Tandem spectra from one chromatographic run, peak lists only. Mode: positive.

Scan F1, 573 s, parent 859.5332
[117.0843, 14],[273.1718, 16],[389.2344, 19],[505.2965, 14],[593.3403, 17],[800.4816, 13],[815.1472, 23],[815.4910, 19],[825.5051, 15],[859.5342, 1000].

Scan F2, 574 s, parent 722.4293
[117.0829, 19],[463.2536, 17],[519.2961, 15],[673.3946, 15],[673.7360, 16],[674.0625, 17],[719.4014, 20],[719.7407, 17],[720.0667, 16],[722.4285, 1000].

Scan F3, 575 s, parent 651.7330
[115.0677, 578],[175.1200, 655],[313.1765, 661],[389.2237, 1000],[396.2130, 684],[454.2523, 868],[483.2701, 956],[505.2983, 698],[629.3759, 740],[629.7150, 895].

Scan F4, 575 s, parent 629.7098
[117.0817, 19],[389.2258, 25],[409.2322, 16],[417.2302, 15],[433.2433, 19],[447.2615, 24],[505.2973, 25],[627.8604, 50],[628.1111, 46],[629.7094, 1000].

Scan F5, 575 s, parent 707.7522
[115.0670, 15],[117.0823, 15],[133.0767, 17],[175.1191, 15],[177.1024, 13],[391.2007, 14],[419.2333, 16],[563.3331, 15],[705.0678, 17],[707.7527, 1000].

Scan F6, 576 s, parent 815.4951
[175.1215, 23],[233.1570, 19],[389.2216, 22],[447.2591, 25],[505.2971, 24],[563.3384, 21],[621.3700, 22],[679.4094, 18],[795.4796, 18],[815.4999, 1000].

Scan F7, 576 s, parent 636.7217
[117.0822, 776],[133.0760, 896],[175.1200, 846],[319.1491, 841],[409.2417, 839],[432.2385, 964],[435.2260, 884],[447.2616, 1000],[490.2745, 778],[505.2968, 771].

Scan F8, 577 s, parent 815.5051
[117.0822, 13],[175.1210, 11],[389.2240, 16],[447.2650, 27],[505.2997, 15],[563.3402, 18],[621.3769, 13],[679.4124, 11],[737.4495, 10],[815.5063, 1000].

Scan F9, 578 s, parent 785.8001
[99.0738, 24],[117.0815, 43],[731.4214, 27],[731.7527, 48],[736.7734, 25],[737.1030, 36],[737.4258, 32],[739.4229, 23],[783.4575, 32],[785.7994, 1000].

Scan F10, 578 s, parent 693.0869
[175.1216, 18],[233.1589, 15],[349.1597, 13],[417.2287, 13],[447.2656, 20],[454.2628, 13],[493.2701, 13],[505.2968, 14],[690.4335, 16],[693.0872, 1000].

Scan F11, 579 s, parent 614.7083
[117.0823, 21],[157.1147, 17],[233.1637, 24],[313.1803, 19],[331.1847, 19],[389.2269, 26],[429.2536, 18],[447.2691, 28],[505.3092, 28],[614.7074, 1000].

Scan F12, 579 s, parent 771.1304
[117.0823, 18],[133.0788, 18],[151.0765, 18],[188.0901, 17],[410.2282, 22],[681.4012, 19],[695.4135, 16],[717.0958, 20],[722.7703, 24],[771.1308, 1000].

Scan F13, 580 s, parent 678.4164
[133.0790, 15],[389.2308, 12],[396.2142, 13],[463.2644, 16],[475.2679, 12],[505.3058, 14],[675.3972, 19],[675.6488, 23],[675.9084, 17],[678.4169, 1000].

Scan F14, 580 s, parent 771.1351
[133.0800, 18],[188.0927, 15],[411.2303, 20],[463.2530, 17],[651.3935, 21],[717.0910, 20],[722.4385, 22],[722.7726, 18],[724.4304, 16],[771.1366, 1000].

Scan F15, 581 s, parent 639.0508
[175.1236, 56],[361.1639, 44],[374.2169, 40],[389.2275, 48],[453.7661, 44],[614.7066, 80],[615.0467, 76],[619.7141, 39],[621.3814, 46],[639.0508, 1000].

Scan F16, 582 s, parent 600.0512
[115.0718, 30],[347.1928, 17],[389.2375, 31],[419.2493, 15],[424.2595, 16],[447.2790, 25],[503.3076, 16],[505.3186, 25],[563.3613, 24],[600.0509, 1000].

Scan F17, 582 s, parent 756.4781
[115.0720, 12],[117.0876, 13],[133.0842, 12],[367.2047, 14],[411.2294, 17],[534.8160, 13],[702.4412, 14],[707.4438, 14],[708.1114, 16],[756.4786, 1000].

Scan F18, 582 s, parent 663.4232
[117.0860, 27],[331.1992, 21],[389.2440, 27],[432.2550, 25],[433.2594, 14],[447.2815, 19],[479.2712, 15],[653.3895, 14],[660.7335, 23],[663.4214, 1000].

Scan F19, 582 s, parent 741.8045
[117.0860, 18],[133.0839, 22],[432.2611, 26],[468.2852, 18],[692.7711, 44],[693.1087, 32],[693.4380, 21],[693.7663, 19],[739.4490, 21],[741.8042, 1000].

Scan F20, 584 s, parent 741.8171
[117.0900, 34],[133.0834, 15],[144.0744, 16],[374.2166, 14],[439.2762, 13],[692.7783, 15],[693.1192, 14],[693.4500, 19],[739.4633, 15],[741.8173, 1000].

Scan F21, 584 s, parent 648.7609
[108.0836, 22],[117.0902, 21],[389.2484, 29],[439.2695, 23],[447.2824, 44],[477.2991, 19],[503.3091, 19],[505.3264, 21],[563.3701, 28],[648.7584, 1000].

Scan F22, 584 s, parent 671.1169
[338.1924, 630],[363.1956, 723],[389.2455, 750],[396.2325, 875],[425.2566, 623],[447.2879, 780],[454.2742, 1000],[483.2964, 639],[512.3165, 856],[648.7625, 604].

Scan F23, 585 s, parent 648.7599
[87.0443, 14],[115.0740, 15],[117.0907, 18],[175.1320, 14],[389.2452, 16],[435.2553, 19],[447.2878, 25],[505.3247, 19],[563.3655, 24],[648.7589, 1000].

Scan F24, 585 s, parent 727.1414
[117.0890, 19],[361.2145, 15],[377.2087, 16],[410.2484, 14],[593.3880, 17],[678.1097, 40],[678.4431, 21],[723.4670, 17],[724.7998, 20],[727.1417, 1000].

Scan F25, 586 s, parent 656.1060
[117.0892, 744],[175.1301, 641],[319.1695, 610],[374.2239, 655],[403.2436, 1000],[432.2618, 731],[435.2508, 747],[439.2760, 630],[447.2875, 969],[653.4152, 607].

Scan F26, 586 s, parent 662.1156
[175.1299, 645],[389.2460, 758],[432.2621, 610],[447.2872, 921],[505.3306, 634],[563.3665, 662],[621.4135, 778],[658.4256, 643],[658.7562, 981],[659.0934, 1000].

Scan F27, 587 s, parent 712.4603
[87.0411, 18],[117.0883, 27],[133.0827, 20],[447.2844, 17],[490.2975, 18],[521.3166, 19],[663.7651, 22],[664.0950, 28],[709.4470, 19],[712.4599, 1000].

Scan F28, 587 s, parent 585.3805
[331.2014, 19],[380.2320, 15],[389.2387, 21],[402.2412, 19],[447.2824, 19],[505.3227, 21],[549.3441, 20],[563.3668, 21],[583.8686, 34],[585.3797, 1000].

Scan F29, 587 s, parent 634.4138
[117.0884, 40],[347.1942, 21],[389.2432, 22],[447.2832, 40],[563.3647, 23],[631.3946, 27],[631.6439, 49],[631.9041, 22],[632.1470, 24],[634.4122, 1000].

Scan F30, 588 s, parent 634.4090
[99.0780, 18],[108.0811, 19],[389.2386, 29],[446.2679, 19],[447.2798, 25],[505.3198, 22],[621.4030, 17],[631.6415, 27],[631.8880, 22],[634.4079, 1000].

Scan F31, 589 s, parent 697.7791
[117.0876, 24],[133.0824, 19],[405.2329, 16],[417.2498, 15],[419.2496, 16],[649.4144, 18],[694.7595, 16],[695.0977, 19],[695.4280, 20],[697.7795, 1000].

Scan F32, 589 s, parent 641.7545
[117.0872, 804],[177.1092, 551],[313.1879, 559],[352.2028, 551],[381.2263, 676],[389.2384, 785],[410.2437, 686],[439.2650, 608],[447.2798, 1000],[526.3275, 559].

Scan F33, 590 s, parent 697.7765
[99.0789, 12],[117.0862, 14],[157.1161, 14],[175.1261, 12],[347.1906, 10],[395.2366, 11],[468.2794, 11],[526.3253, 12],[649.0750, 11],[697.7771, 1000].

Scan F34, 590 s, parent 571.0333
[313.1846, 30],[331.1967, 33],[371.2336, 18],[389.2408, 35],[409.2468, 23],[447.2755, 35],[467.2924, 20],[505.3162, 37],[563.3582, 24],[571.0339, 1000].

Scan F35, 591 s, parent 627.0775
[117.0876, 863],[388.2299, 908],[389.2404, 946],[417.2517, 652],[438.2706, 1000],[445.2624, 693],[447.2806, 833],[467.2934, 740],[475.2873, 697],[504.3101, 640].

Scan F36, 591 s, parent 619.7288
[117.0865, 24],[415.9564, 20],[419.2420, 19],[447.2749, 37],[475.9753, 18],[477.9705, 33],[505.3152, 19],[539.9875, 80],[557.9953, 25],[619.7282, 1000].

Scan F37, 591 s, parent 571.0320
[175.1271, 25],[255.1436, 19],[313.1862, 20],[331.1915, 18],[389.2387, 21],[447.2708, 21],[503.3047, 19],[505.3170, 22],[563.3474, 25],[571.0313, 1000].

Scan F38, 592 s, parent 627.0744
[117.0869, 880],[371.2276, 499],[389.2350, 1000],[405.2295, 491],[417.2449, 798],[438.2714, 592],[446.2698, 800],[447.2776, 965],[505.3141, 633],[621.3994, 520].

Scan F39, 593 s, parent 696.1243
[117.0873, 832],[389.2354, 733],[447.2785, 958],[454.2647, 723],[483.2901, 705],[505.3184, 761],[692.4415, 706],[692.7696, 1000],[693.1007, 698],[693.4352, 537].

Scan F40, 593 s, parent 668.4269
[108.0826, 27],[117.0869, 15],[175.1299, 18],[361.2057, 17],[389.2321, 18],[419.2481, 15],[447.2778, 19],[609.3713, 15],[620.0582, 19],[668.4264, 1000].

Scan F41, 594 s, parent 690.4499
[117.0875, 817],[363.1883, 994],[367.2099, 765],[389.2397, 896],[425.2472, 1000],[447.2784, 755],[454.2672, 877],[483.2898, 896],[541.3259, 688],[668.4219, 688].

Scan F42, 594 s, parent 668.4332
[108.0821, 14],[117.0880, 18],[175.1288, 15],[375.2215, 16],[389.2416, 14],[433.2662, 15],[435.2445, 14],[447.2818, 15],[505.3226, 15],[668.4333, 1000].

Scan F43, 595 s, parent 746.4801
[177.1084, 17],[417.2522, 19],[446.2748, 19],[490.3021, 17],[697.4443, 29],[697.7791, 25],[698.1175, 24],[698.4481, 23],[743.7802, 16],[746.4802, 1000].

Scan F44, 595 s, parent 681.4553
[389.2415, 754],[432.2586, 651],[447.2823, 825],[505.3199, 607],[563.3629, 553],[667.4041, 509],[677.7609, 705],[678.0997, 1000],[678.4299, 902],[679.4410, 568].

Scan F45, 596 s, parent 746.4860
[117.0885, 24],[133.0837, 18],[175.1295, 14],[395.2462, 14],[521.3234, 15],[697.4569, 12],[697.7868, 27],[698.1168, 16],[698.4554, 17],[746.4865, 1000].

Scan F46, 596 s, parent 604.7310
[117.0892, 22],[317.1895, 24],[375.2279, 17],[389.2459, 16],[409.2540, 20],[433.2697, 16],[447.2887, 18],[491.3123, 21],[505.3307, 15],[604.7313, 1000].

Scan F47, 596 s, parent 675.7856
[175.1286, 421],[377.2093, 460],[389.2425, 724],[403.7400, 498],[432.2625, 1000],[432.7644, 527],[447.2869, 668],[461.2805, 604],[490.3021, 540],[519.3251, 434].

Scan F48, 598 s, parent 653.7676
[117.0890, 18],[175.1296, 9],[389.2479, 20],[391.2280, 13],[409.2620, 11],[447.2902, 16],[449.2656, 9],[505.3285, 16],[563.3709, 13],[653.7665, 1000].

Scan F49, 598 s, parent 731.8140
[133.0831, 13],[391.2262, 11],[447.2822, 10],[505.3245, 11],[535.3365, 11],[677.7703, 14],[682.7859, 11],[683.1106, 14],[683.4504, 18],[731.8147, 1000].

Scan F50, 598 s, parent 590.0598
[99.0809, 20],[108.0842, 21],[117.0897, 21],[313.1948, 17],[389.2467, 49],[438.2851, 18],[447.2900, 34],[467.2990, 16],[505.3293, 17],[590.0590, 1000].

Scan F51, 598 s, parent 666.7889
[389.2468, 638],[391.2233, 687],[447.2901, 773],[468.2964, 563],[505.3282, 547],[563.3693, 583],[621.4107, 614],[663.0941, 686],[663.4313, 1000],[663.7606, 809].

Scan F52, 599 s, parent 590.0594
[108.0846, 13],[117.0894, 20],[380.2402, 14],[389.2462, 24],[409.2620, 15],[447.2871, 38],[467.3031, 23],[505.3306, 27],[563.3737, 18],[590.0592, 1000].

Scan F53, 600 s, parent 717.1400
[89.0589, 16],[115.0748, 14],[463.2791, 12],[651.4239, 13],[668.1051, 18],[668.4386, 22],[668.7747, 15],[709.4620, 14],[714.4742, 14],[717.1396, 1000].

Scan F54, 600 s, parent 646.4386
[347.1993, 598],[388.2381, 1000],[389.2479, 785],[405.2446, 588],[409.2631, 954],[417.2622, 766],[446.2796, 593],[447.2871, 797],[467.3013, 580],[475.8032, 632].

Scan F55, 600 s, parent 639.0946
[117.0892, 32],[313.1928, 20],[347.2014, 17],[389.2467, 28],[447.2899, 31],[453.2908, 19],[482.8085, 20],[505.3287, 19],[563.3719, 28],[639.0921, 1000].

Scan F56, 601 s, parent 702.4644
[117.0890, 21],[395.2455, 16],[424.2703, 20],[433.2691, 20],[463.2839, 21],[475.3015, 17],[653.4272, 29],[653.7633, 27],[654.4380, 19],[702.4631, 1000].

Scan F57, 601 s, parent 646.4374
[117.0894, 643],[347.2006, 619],[389.2462, 797],[405.2399, 665],[446.2800, 714],[446.7805, 686],[447.2865, 1000],[475.2969, 603],[475.8020, 743],[504.3172, 641].

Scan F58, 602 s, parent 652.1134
[380.2384, 630],[388.2388, 719],[389.2468, 969],[446.2812, 583],[447.2901, 1000],[475.2991, 767],[504.3216, 605],[505.3273, 692],[563.3658, 584],[648.7513, 623].

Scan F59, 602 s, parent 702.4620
[99.0786, 11],[117.0895, 16],[175.1313, 11],[446.2765, 14],[453.2892, 13],[477.2960, 11],[490.3002, 11],[505.3317, 11],[563.3630, 13],[702.4610, 1000].

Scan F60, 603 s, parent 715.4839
[363.1931, 374],[389.2459, 462],[396.2359, 388],[438.2805, 445],[447.2855, 586],[505.3265, 385],[621.4089, 443],[711.7921, 641],[712.1248, 458],[712.4603, 1000].

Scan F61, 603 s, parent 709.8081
[117.0897, 654],[186.1215, 677],[233.1727, 793],[363.1924, 1000],[389.2462, 790],[396.2360, 881],[409.2579, 698],[425.2574, 793],[483.2953, 746],[512.3182, 708].

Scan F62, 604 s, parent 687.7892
[117.0887, 20],[157.1204, 18],[175.1289, 17],[395.2508, 18],[447.2901, 20],[453.2888, 22],[535.3384, 19],[621.4091, 16],[639.4324, 16],[687.7883, 1000].

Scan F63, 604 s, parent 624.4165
[375.2308, 43],[393.9672, 37],[447.2870, 45],[455.9798, 32],[475.9897, 36],[477.9839, 41],[540.0002, 92],[621.4143, 32],[622.0231, 684],[624.4147, 1000].

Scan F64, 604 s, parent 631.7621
[389.2490, 512],[395.2458, 555],[419.2582, 646],[424.2669, 445],[438.2850, 484],[447.2878, 1000],[453.2885, 548],[467.3011, 515],[477.2974, 561],[511.8366, 429].

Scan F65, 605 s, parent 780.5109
[381.2328, 31],[417.2639, 20],[702.1331, 20],[702.7929, 21],[726.4565, 20],[731.8087, 38],[732.1467, 37],[732.4828, 20],[778.1629, 19],[780.5119, 1000].

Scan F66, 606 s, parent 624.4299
[375.2397, 20],[389.2536, 17],[413.9869, 15],[447.2968, 18],[475.9982, 15],[477.9947, 15],[540.0137, 36],[558.0258, 22],[622.0372, 290],[624.4305, 1000].

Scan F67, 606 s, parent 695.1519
[117.0933, 583],[313.2038, 594],[374.2326, 790],[377.2189, 802],[389.2542, 762],[403.2533, 633],[432.2744, 650],[447.2949, 665],[461.2935, 1000],[673.1274, 668].

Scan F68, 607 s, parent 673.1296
[117.0915, 31],[347.2113, 17],[389.2523, 24],[405.2518, 16],[409.2726, 17],[417.2667, 19],[447.2973, 25],[621.4211, 16],[671.4465, 19],[673.1288, 1000].

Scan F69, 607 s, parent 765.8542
[424.2763, 15],[439.2863, 17],[461.2935, 18],[637.4218, 19],[702.1409, 14],[716.8192, 18],[717.1541, 25],[717.4904, 23],[763.1825, 14],[765.8539, 1000].

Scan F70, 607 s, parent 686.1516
[117.0928, 941],[389.2578, 894],[447.3010, 1000],[497.8314, 755],[505.3383, 750],[563.3796, 732],[682.4568, 742],[682.7966, 812],[683.1282, 975],[683.4625, 701].

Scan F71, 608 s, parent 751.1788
[396.2474, 13],[403.7528, 13],[432.2728, 15],[439.2834, 12],[697.4628, 13],[702.1469, 27],[702.4749, 37],[702.8122, 32],[703.4794, 14],[751.1783, 1000].

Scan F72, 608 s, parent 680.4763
[117.0924, 695],[175.1350, 593],[380.2499, 540],[381.2377, 798],[410.2594, 1000],[439.2834, 833],[447.2993, 567],[467.3083, 662],[468.3040, 701],[497.3243, 531].

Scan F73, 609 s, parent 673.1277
[117.0914, 11],[389.2569, 15],[417.2717, 13],[447.2952, 20],[475.3062, 14],[505.3386, 12],[563.3825, 11],[621.4190, 15],[671.4383, 12],[673.1273, 1000].

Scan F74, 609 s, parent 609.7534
[108.0861, 14],[117.0921, 15],[380.2549, 16],[389.2549, 34],[409.2690, 18],[447.2967, 35],[467.3151, 18],[505.3391, 20],[563.3828, 22],[609.7523, 1000].

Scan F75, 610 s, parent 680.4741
[117.0919, 802],[381.2413, 803],[389.2558, 967],[391.2341, 833],[409.2688, 811],[438.2886, 732],[439.2808, 747],[468.3025, 962],[497.3256, 1000],[505.3394, 868].

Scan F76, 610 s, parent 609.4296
[117.0947, 13],[313.2088, 12],[331.2201, 10],[389.2613, 20],[447.3061, 30],[467.3229, 12],[505.3477, 23],[506.3495, 12],[563.3909, 19],[609.4298, 1000].

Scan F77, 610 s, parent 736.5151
[417.2757, 22],[424.2825, 19],[424.7866, 16],[482.3241, 15],[511.3519, 16],[562.3801, 15],[687.4783, 23],[687.8154, 22],[688.1522, 22],[736.5149, 1000].

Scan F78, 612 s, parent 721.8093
[117.0892, 15],[133.0828, 17],[361.2128, 13],[388.2401, 13],[672.7772, 31],[673.1121, 29],[673.4463, 33],[673.7784, 12],[719.4713, 12],[721.8082, 1000].

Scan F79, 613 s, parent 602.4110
[313.1945, 472],[351.2190, 492],[380.2415, 742],[389.2464, 1000],[409.2599, 852],[438.2803, 732],[438.7846, 405],[447.2893, 920],[467.3018, 463],[505.3276, 420].

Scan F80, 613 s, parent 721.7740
[233.1611, 13],[417.2394, 15],[447.2646, 11],[607.3638, 11],[672.7440, 14],[673.0753, 22],[673.4094, 16],[673.7455, 12],[709.4305, 11],[721.7742, 1000].

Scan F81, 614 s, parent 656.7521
[389.2272, 537],[409.2407, 654],[419.2354, 782],[424.2441, 624],[447.2637, 1000],[453.2683, 513],[505.3047, 773],[563.3416, 594],[609.3749, 507],[621.3807, 670].

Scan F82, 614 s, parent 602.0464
[117.0834, 488],[331.1865, 531],[351.7051, 499],[380.2199, 547],[389.2271, 1000],[409.2377, 457],[438.2601, 602],[447.2660, 611],[467.2804, 575],[505.3010, 575].

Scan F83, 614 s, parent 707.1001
[389.2236, 15],[395.2300, 13],[447.2629, 13],[453.2603, 14],[477.2786, 18],[658.0696, 23],[658.4039, 25],[658.7336, 22],[659.0671, 33],[707.0986, 1000].

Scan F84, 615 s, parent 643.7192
[108.0783, 17],[117.0806, 33],[402.2228, 22],[438.2591, 18],[447.2540, 22],[460.2672, 25],[505.2978, 17],[549.3201, 17],[621.3665, 17],[643.7192, 1000].

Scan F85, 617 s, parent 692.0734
[108.0744, 26],[115.0644, 18],[117.0810, 18],[447.2534, 28],[477.2614, 18],[643.3753, 41],[643.7078, 56],[644.0439, 45],[679.3940, 21],[692.0717, 1000].

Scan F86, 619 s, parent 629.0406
[233.1544, 17],[389.2185, 25],[409.2302, 18],[447.2538, 27],[467.2691, 17],[505.2903, 29],[563.3305, 28],[621.3680, 17],[627.3513, 20],[629.0401, 1000].

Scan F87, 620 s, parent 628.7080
[313.1722, 11],[380.2131, 12],[389.2187, 17],[409.2318, 13],[438.2484, 10],[447.2566, 29],[505.2926, 20],[563.3319, 13],[621.3665, 18],[628.7075, 1000].

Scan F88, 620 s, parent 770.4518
[117.0797, 16],[454.2502, 15],[716.0845, 21],[721.4251, 18],[721.7610, 39],[722.1011, 40],[722.4240, 18],[767.7795, 18],[768.4551, 20],[770.4537, 1000].

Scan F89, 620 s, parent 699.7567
[381.2049, 685],[389.2191, 650],[410.2210, 782],[438.2493, 670],[439.2421, 681],[439.7401, 684],[468.2599, 598],[555.3143, 761],[643.7070, 1000],[677.7347, 942].

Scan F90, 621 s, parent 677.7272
[157.1074, 16],[389.2150, 15],[424.2298, 25],[447.2509, 20],[505.2869, 15],[621.3561, 15],[629.3674, 23],[674.8744, 22],[675.3765, 19],[677.7271, 1000].

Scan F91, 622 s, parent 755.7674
[87.0364, 18],[402.2177, 15],[489.2737, 14],[677.7259, 13],[692.0614, 15],[706.7430, 17],[707.0825, 55],[707.4092, 30],[707.7477, 12],[755.7683, 1000].

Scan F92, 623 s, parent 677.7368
[447.2533, 20],[453.2570, 12],[467.2702, 12],[496.2878, 9],[621.3641, 10],[629.0397, 9],[651.3751, 10],[675.1341, 10],[675.3849, 10],[677.7373, 1000].

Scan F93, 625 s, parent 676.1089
[389.2334, 560],[419.2431, 595],[447.2736, 631],[453.2720, 615],[505.3092, 820],[511.3117, 507],[563.3522, 763],[628.7285, 1000],[629.0627, 884],[629.3986, 518].

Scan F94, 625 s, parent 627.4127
[380.2266, 607],[389.2337, 872],[409.2455, 811],[438.2647, 850],[447.2713, 1000],[467.2873, 523],[496.3073, 612],[505.3130, 760],[563.3484, 921],[621.3855, 572].

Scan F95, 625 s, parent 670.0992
[389.2336, 866],[395.2340, 720],[409.2489, 810],[424.2535, 732],[447.2726, 961],[453.2718, 1000],[482.2917, 789],[482.7916, 719],[505.3114, 704],[628.7267, 670].

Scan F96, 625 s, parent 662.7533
[115.0698, 22],[175.1271, 18],[233.1636, 27],[389.2344, 25],[402.2421, 16],[447.2739, 24],[505.3126, 24],[621.3922, 28],[643.4030, 21],[662.7515, 1000].

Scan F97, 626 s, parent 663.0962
[117.0872, 20],[375.2232, 14],[380.2379, 18],[389.2363, 16],[431.2676, 16],[447.2811, 17],[505.3181, 15],[563.3553, 14],[621.3941, 29],[663.0950, 1000].

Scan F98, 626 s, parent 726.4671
[117.0861, 12],[417.2506, 14],[419.2445, 13],[482.2887, 13],[526.3203, 13],[677.4289, 38],[677.7697, 48],[678.1061, 49],[678.4337, 19],[726.4667, 1000].

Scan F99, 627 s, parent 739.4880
[117.0870, 690],[175.1273, 465],[403.2347, 586],[409.2567, 540],[692.1107, 631],[692.4445, 1000],[692.7718, 477],[735.7966, 708],[736.1343, 765],[736.4684, 789].

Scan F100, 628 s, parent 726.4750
[117.0883, 11],[380.2322, 10],[447.2824, 13],[453.7847, 11],[468.2895, 12],[677.4451, 12],[677.7733, 16],[678.1031, 19],[723.4641, 11],[726.4749, 1000].

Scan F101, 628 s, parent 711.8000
[117.0877, 29],[505.3305, 21],[662.7701, 34],[663.1009, 47],[663.4366, 54],[692.1182, 27],[692.4545, 31],[709.4501, 22],[709.7988, 21],[711.7988, 1000].

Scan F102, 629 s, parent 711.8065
[108.0844, 12],[453.2908, 14],[563.3642, 12],[662.7717, 15],[663.1072, 35],[663.4448, 40],[663.7783, 27],[664.1082, 14],[695.4464, 13],[711.8062, 1000].

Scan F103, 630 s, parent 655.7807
[117.0889, 791],[375.2289, 743],[380.2415, 599],[402.2520, 718],[409.2605, 585],[431.2736, 1000],[431.7744, 555],[447.2859, 992],[460.2978, 596],[467.3030, 688].

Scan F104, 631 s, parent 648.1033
[389.2478, 14],[409.2625, 14],[438.2897, 15],[447.2901, 25],[505.3311, 20],[563.3720, 16],[621.4133, 20],[645.6680, 15],[645.9242, 16],[648.1038, 1000].

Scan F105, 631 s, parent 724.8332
[389.2482, 688],[438.2799, 1000],[447.2900, 839],[468.2966, 736],[526.3427, 681],[621.4105, 692],[677.7877, 814],[721.1384, 630],[721.4784, 757],[721.8123, 762].

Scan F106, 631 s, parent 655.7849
[117.0895, 852],[373.2363, 654],[389.2481, 646],[402.2565, 631],[431.2783, 791],[433.2716, 887],[438.2882, 740],[460.2986, 802],[489.3188, 1000],[496.3275, 679].

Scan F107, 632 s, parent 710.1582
[389.2478, 281],[447.2885, 372],[504.3255, 280],[562.3672, 281],[621.4178, 324],[662.7740, 1000],[663.1117, 850],[663.4438, 623],[663.7761, 439],[706.8057, 320].

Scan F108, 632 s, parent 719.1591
[381.2316, 334],[417.2643, 325],[439.2720, 587],[468.2954, 421],[497.3179, 517],[662.7768, 1000],[663.1131, 968],[663.4467, 980],[696.8035, 385],[697.1357, 430].

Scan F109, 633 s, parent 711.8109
[380.2461, 9],[409.2632, 8],[446.2789, 8],[447.2901, 11],[467.3051, 10],[475.3026, 8],[504.3227, 9],[505.3295, 11],[662.7781, 8],[711.8115, 1000].

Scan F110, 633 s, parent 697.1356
[117.0894, 19],[175.1304, 15],[409.2610, 15],[447.2910, 19],[505.3294, 22],[648.0994, 18],[648.4326, 36],[648.7694, 35],[649.1071, 29],[697.1356, 1000].

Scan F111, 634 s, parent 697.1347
[361.2169, 12],[424.2680, 14],[453.2884, 13],[505.3315, 13],[563.3746, 14],[648.1013, 23],[648.4373, 24],[648.7690, 25],[679.4541, 17],[697.1353, 1000].

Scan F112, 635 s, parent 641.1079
[313.1945, 468],[380.2424, 676],[389.2455, 695],[409.2636, 1000],[438.2845, 712],[438.7850, 415],[447.2904, 890],[467.3045, 786],[467.8062, 493],[496.8276, 448].

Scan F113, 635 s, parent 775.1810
[381.2307, 21],[424.2693, 23],[697.1393, 23],[711.4600, 23],[726.1467, 40],[726.4860, 55],[726.8174, 38],[727.1554, 29],[727.4941, 34],[775.1830, 1000].

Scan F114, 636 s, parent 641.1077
[117.0894, 420],[380.2433, 653],[389.2470, 737],[409.2627, 643],[438.2840, 1000],[438.7857, 511],[447.2897, 790],[467.3043, 731],[496.3245, 640],[496.8249, 430].

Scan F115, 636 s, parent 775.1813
[425.2578, 25],[490.3002, 22],[577.3744, 28],[648.7802, 27],[711.4789, 22],[726.1498, 26],[726.4802, 41],[726.8116, 42],[727.1523, 27],[775.1822, 1000].

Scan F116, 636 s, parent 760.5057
[405.2434, 19],[648.0955, 21],[697.1292, 23],[697.4572, 22],[711.4733, 40],[711.8065, 87],[712.1414, 99],[712.4734, 29],[757.8439, 29],[760.5071, 1000].

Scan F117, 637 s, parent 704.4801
[409.2638, 403],[417.2600, 362],[533.8414, 396],[648.1039, 1000],[648.4352, 664],[648.7695, 665],[649.1031, 551],[682.1224, 533],[682.4506, 322],[702.1221, 414].

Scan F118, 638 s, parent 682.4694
[389.2576, 16],[431.2824, 22],[438.2938, 16],[447.2941, 16],[460.2996, 23],[489.3234, 22],[563.3784, 20],[621.4202, 19],[679.4663, 20],[682.4694, 1000].

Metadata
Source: Mus musculus
Acquired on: maXis
This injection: method: C18 reverse phase, positive ESI LC-MS/MS; time: d0 pre treatment; treatment: 6SL in drinking water; treatment stage: Pre-treatment; material: feces
